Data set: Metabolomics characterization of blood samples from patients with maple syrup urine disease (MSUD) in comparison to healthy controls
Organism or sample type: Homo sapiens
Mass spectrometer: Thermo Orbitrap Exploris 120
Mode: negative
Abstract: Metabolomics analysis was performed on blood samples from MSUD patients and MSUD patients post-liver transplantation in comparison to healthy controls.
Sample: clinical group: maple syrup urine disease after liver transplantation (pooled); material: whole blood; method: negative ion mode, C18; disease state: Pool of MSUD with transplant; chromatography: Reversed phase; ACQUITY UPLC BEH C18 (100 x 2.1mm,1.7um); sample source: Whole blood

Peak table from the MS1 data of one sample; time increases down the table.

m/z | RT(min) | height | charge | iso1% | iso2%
631.241 | 1.85 | 5.2e4 | - | - | -
564.258 | 1.86 | 5.0e5 | 1 | 31 | -
244.908 | 1.86 | 4.6e5 | - | - | -
246.905 | 1.86 | 4.5e5 | - | - | -
430.208 | 1.86 | 1.6e5 | 1 | 27 | -
268.983 | 1.86 | 1.5e5 | - | - | -
491.138 | 1.86 | 1.2e5 | 1 | 43 | -
411.239 | 1.86 | 9.2e4 | - | - | -
312.973 | 1.86 | 7.3e4 | - | - | -
592.253 | 1.86 | 7.2e4 | - | - | -
595.350 | 1.86 | 7.0e4 | - | - | -
461.066 | 1.86 | 6.5e4 | - | - | -
223.028 | 1.86 | 5.0e4 | - | - | -
369.228 | 1.86 | 2.1e5 | 1 | 25 | -
365.197 | 1.86 | 2.0e5 | 1 | 25 | -
220.941 | 1.86 | 1.2e5 | - | - | -
465.122 | 1.86 | 1.1e5 | - | - | -
174.024 | 1.86 | 9.0e4 | - | - | -
285.134 | 1.86 | 5.6e4 | - | - | -
315.139 | 1.87 | 1.8e5 | - | - | -
343.213 | 1.87 | 1.2e5 | - | - | -
493.154 | 1.87 | 2.4e5 | 1 | 26 | -
209.118 | 1.87 | 1.4e5 | - | - | -
465.249 | 1.87 | 7.9e4 | - | - | -
219.958 | 1.87 | 7.3e4 | - | - | -
467.084 | 1.87 | 6.5e4 | - | - | -
343.130 | 1.87 | 6.1e4 | - | - | -
448.307 | 1.87 | 5.8e4 | - | - | -
449.217 | 1.87 | 5.7e4 | - | - | -
311.186 | 1.87 | 5.7e4 | - | - | -
153.092 | 1.87 | 5.2e4 | - | - | -
187.134 | 1.87 | 2.4e5 | - | - | -
271.192 | 1.87 | 1.9e5 | - | - | -
271.109 | 1.87 | 1.1e5 | - | - | -
421.223 | 1.87 | 7.2e4 | - | - | -
243.139 | 1.87 | 5.9e4 | - | - | -
249.078 | 1.87 | 5.9e4 | - | - | -
269.176 | 1.87 | 5.1e4 | - | - | -
267.124 | 1.88 | 2.8e5 | - | - | -
397.205 | 1.88 | 2.3e5 | 1 | 22 | -
181.123 | 1.88 | 2.0e5 | - | - | -
505.208 | 1.88 | 1.3e5 | - | - | -
265.144 | 1.88 | 1.3e5 | - | - | -
165.056 | 1.88 | 7.6e4 | - | - | -
602.312 | 1.88 | 7.4e4 | - | - | -
155.108 | 1.88 | 6.5e4 | - | - | -
339.145 | 1.88 | 6.1e4 | - | - | -
343.176 | 1.88 | 5.9e4 | - | - | -
546.248 | 1.88 | 5.9e4 | - | - | -
592.290 | 1.88 | 1.8e5 | - | - | -
541.175 | 1.88 | 5.8e4 | - | - | -
325.129 | 1.88 | 5.0e4 | - | - | -
218.958 | 1.89 | 4.8e5 | - | - | -
239.067 | 1.89 | 1.3e5 | - | - | -
443.229 | 1.89 | 7.3e4 | - | - | -
349.202 | 1.89 | 2.1e5 | 1 | 30 | -
144.923 | 1.89 | 2.0e5 | - | - | -
143.108 | 1.89 | 1.2e5 | - | - | -
567.318 | 1.89 | 1.2e5 | - | - | -
251.096 | 1.89 | 1.0e5 | - | - | -
179.108 | 1.89 | 9.9e4 | - | - | -
229.181 | 1.89 | 9.0e4 | - | - | -
469.136 | 1.89 | 8.4e4 | - | - | -
375.218 | 1.89 | 8.3e4 | - | - | -
160.932 | 1.89 | 6.8e4 | - | - | -
302.963 | 1.89 | 5.1e4 | - | - | -
80.917 | 1.90 | 6.7e5 | - | - | -
362.970 | 1.90 | 3.9e5 | - | - | -
318.980 | 1.90 | 3.7e5 | - | - | -
395.244 | 1.90 | 3.6e5 | 1 | 23 | -
287.150 | 1.90 | 3.5e5 | 1 | 15 | -
283.192 | 1.90 | 1.1e5 | - | - | -
273.134 | 1.90 | 8.9e4 | - | - | -
650.331 | 1.90 | 8.6e4 | - | - | -
550.279 | 1.90 | 8.4e4 | - | - | -
496.938 | 1.90 | 7.2e4 | - | - | -
271.155 | 1.90 | 6.8e4 | - | - | -
593.293 | 1.90 | 5.4e4 | - | - | -
221.155 | 1.90 | 5.0e4 | - | - | -
293.176 | 1.90 | 7.0e5 | 1 | 20 | -
234.064 | 1.90 | 1.8e5 | 2 | 30 | -
262.038 | 1.90 | 1.3e5 | - | - | -
371.190 | 1.90 | 1.2e5 | - | - | -
327.054 | 1.90 | 9.3e4 | - | - | -
427.234 | 1.91 | 2.5e5 | 1 | 25 | -
413.218 | 1.91 | 8.4e4 | - | - | -
245.155 | 1.91 | 6.7e4 | - | - | -
414.213 | 1.91 | 6.3e4 | - | - | -
263.129 | 1.91 | 5.9e4 | - | - | -
469.099 | 1.91 | 5.7e4 | - | - | -
294.620 | 1.91 | 5.7e4 | - | - | -
514.285 | 1.91 | 3.4e5 | 1 | 29 | -
263.034 | 1.91 | 9.5e4 | - | - | -
167.144 | 1.91 | 9.4e4 | - | - | -
564.228 | 1.91 | 6.6e4 | - | - | -
259.864 | 1.91 | 6.3e4 | - | - | -
267.160 | 1.91 | 1.0e5 | - | - | -
309.171 | 1.91 | 9.6e4 | - | - | -
242.070 | 1.91 | 7.9e4 | - | - | -
497.149 | 1.91 | 7.4e4 | - | - | -
